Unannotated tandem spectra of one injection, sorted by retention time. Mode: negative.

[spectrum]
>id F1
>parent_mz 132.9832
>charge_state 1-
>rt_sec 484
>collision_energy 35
132.983=100
106.040=4
105.026=2
93.000=21
92.032=2
92.024=2
91.029=7
86.943=2
82.040=3
74.993=9
74.990=2
65.013=7

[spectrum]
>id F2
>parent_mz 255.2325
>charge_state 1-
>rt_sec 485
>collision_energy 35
255.233=100
172.976=1

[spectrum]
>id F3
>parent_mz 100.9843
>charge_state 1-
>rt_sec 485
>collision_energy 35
74.993=100
60.992=40
58.029=36
56.994=63

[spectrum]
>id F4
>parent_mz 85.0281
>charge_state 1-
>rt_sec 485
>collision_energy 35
85.028=100
68.955=23

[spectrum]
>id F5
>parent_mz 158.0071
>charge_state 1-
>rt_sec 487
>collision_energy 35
158.007=100
135.968=2
134.981=7
134.972=2
131.035=4
129.018=2
94.056=3
92.049=54
85.028=2
81.976=5
80.968=4
78.918=5
75.993=4
74.993=3

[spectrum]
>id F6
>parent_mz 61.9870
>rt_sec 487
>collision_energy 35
61.995=18
61.987=100

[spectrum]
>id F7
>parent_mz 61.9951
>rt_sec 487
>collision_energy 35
61.995=18
61.987=100

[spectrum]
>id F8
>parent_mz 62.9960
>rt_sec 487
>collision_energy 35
62.996=100
60.992=1

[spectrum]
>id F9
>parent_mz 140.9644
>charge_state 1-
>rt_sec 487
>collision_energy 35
74.993=100
63.961=5

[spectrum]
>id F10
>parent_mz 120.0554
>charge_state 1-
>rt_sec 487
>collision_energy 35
120.055=100
61.987=21

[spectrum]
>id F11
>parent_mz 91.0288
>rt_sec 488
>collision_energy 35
91.029=100
89.121=2
75.961=8
74.989=50
72.084=2
65.013=3
64.082=2
64.018=4
59.966=8
59.013=3
50.002=22

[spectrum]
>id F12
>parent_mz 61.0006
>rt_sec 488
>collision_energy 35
60.992=100

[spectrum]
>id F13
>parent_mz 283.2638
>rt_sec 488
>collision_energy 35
283.264=100

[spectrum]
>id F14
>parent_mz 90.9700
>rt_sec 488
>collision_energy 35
90.970=100
75.961=3
74.989=20
73.068=1
69.911=1
65.013=2
64.018=3
59.966=2
59.013=2
56.086=1
50.002=12

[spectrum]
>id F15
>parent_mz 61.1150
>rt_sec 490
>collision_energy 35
60.992=100

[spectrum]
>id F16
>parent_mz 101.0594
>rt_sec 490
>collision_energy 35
101.060=100
75.923=6
74.993=45
60.992=14
58.029=8
56.995=27

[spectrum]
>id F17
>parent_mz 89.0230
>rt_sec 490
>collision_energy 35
89.023=100
81.874=3
79.039=3
79.036=3
59.012=4

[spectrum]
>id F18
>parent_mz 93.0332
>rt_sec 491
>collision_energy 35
93.033=100
74.990=3
73.010=5
71.064=1
65.997=1
65.038=1
65.013=3

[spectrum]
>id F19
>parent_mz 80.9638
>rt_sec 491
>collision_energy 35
80.964=100
73.057=1
65.013=20
64.018=6
60.941=1

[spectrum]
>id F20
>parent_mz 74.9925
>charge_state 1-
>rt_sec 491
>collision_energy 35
74.993=100
59.966=1

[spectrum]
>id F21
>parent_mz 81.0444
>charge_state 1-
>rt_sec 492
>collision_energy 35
81.045=100
65.013=17
64.018=6

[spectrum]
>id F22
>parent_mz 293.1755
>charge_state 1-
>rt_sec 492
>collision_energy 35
293.177=25
260.831=3
236.105=80
221.154=100
220.146=44
218.095=4
192.115=6
86.009=3
71.013=10

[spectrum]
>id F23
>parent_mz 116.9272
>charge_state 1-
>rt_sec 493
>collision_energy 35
116.927=100
99.925=21
90.009=2
73.028=2
57.033=1

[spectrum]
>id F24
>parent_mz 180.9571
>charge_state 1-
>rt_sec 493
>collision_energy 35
180.957=5
158.975=15
140.964=48
74.993=100

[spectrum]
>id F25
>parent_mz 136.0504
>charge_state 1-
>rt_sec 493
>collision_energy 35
136.050=100
118.039=33
106.040=48
103.015=31
77.964=33
75.090=31

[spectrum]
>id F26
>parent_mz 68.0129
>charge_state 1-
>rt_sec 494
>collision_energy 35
68.013=100
65.997=3
63.905=1
51.592=1
50.002=36

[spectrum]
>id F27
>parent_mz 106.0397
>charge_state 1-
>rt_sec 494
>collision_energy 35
106.040=100
79.029=1
65.013=15
64.018=10
59.995=7

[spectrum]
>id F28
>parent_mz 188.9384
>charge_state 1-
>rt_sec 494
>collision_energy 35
188.939=57
174.940=6
171.066=8
162.066=4
148.961=100
147.067=9
132.983=13
130.030=5
127.076=6
120.056=4
106.040=5
90.970=6
82.943=4
74.993=16
74.032=3
65.013=5
59.984=11
56.995=57

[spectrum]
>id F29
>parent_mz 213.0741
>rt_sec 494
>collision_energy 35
213.078=100
157.015=2
156.012=2
149.115=12
148.112=2
147.100=7
146.097=1
142.004=5
141.001=3
137.046=2
136.043=3
93.053=4
92.049=3
66.965=1
65.968=1
64.969=20
63.961=10

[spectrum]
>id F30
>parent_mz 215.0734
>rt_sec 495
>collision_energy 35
215.073=100
192.951=2
188.953=1
174.940=3
172.003=1
159.011=2
158.007=2
149.115=12
148.961=12
147.100=9
144.008=5
144.000=4
142.996=2
139.042=2
138.039=3
132.983=2
93.052=3
92.049=3
74.992=2
66.965=23
65.957=11
64.969=1

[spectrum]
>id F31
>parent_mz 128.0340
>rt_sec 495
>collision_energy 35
128.034=100
104.860=2
95.884=2
82.029=2
80.972=2
79.956=6
74.975=2

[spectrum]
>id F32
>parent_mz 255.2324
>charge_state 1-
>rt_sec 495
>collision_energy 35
255.233=100

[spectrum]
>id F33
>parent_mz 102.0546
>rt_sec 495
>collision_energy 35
102.055=100
100.039=4
92.952=3
81.092=4
75.993=5
74.993=8
73.028=70
61.987=18

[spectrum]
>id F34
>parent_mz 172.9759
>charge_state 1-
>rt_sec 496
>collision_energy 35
172.976=41
154.946=100
132.983=49
132.056=6
90.970=11
74.993=23

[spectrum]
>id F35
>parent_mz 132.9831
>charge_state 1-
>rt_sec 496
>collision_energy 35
132.983=100
127.840=1
106.040=3
93.000=19
92.032=2
91.029=4
84.963=1
82.040=1
74.992=9
74.990=3
67.029=2
65.013=6

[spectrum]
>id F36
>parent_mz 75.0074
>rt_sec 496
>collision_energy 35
59.966=100

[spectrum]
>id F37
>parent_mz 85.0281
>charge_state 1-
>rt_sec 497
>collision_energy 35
85.028=100
78.953=7
68.955=22
52.059=7

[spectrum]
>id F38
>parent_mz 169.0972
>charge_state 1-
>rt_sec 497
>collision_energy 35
169.097=100
150.937=6
142.040=15
125.096=6
84.950=8
82.930=5
73.000=4
71.012=5
63.942=4

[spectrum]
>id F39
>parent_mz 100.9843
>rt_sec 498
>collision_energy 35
75.974=15
74.993=100
60.992=42
58.029=31
56.995=75

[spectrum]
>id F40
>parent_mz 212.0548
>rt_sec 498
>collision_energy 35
156.012=20
148.112=56
146.097=35
141.001=39
136.043=22
134.027=4
93.033=4
92.049=26
64.969=100
63.961=44

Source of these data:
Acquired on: Q Exactive
Method: HILIC negative mode DDA
Run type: blank
Dataset: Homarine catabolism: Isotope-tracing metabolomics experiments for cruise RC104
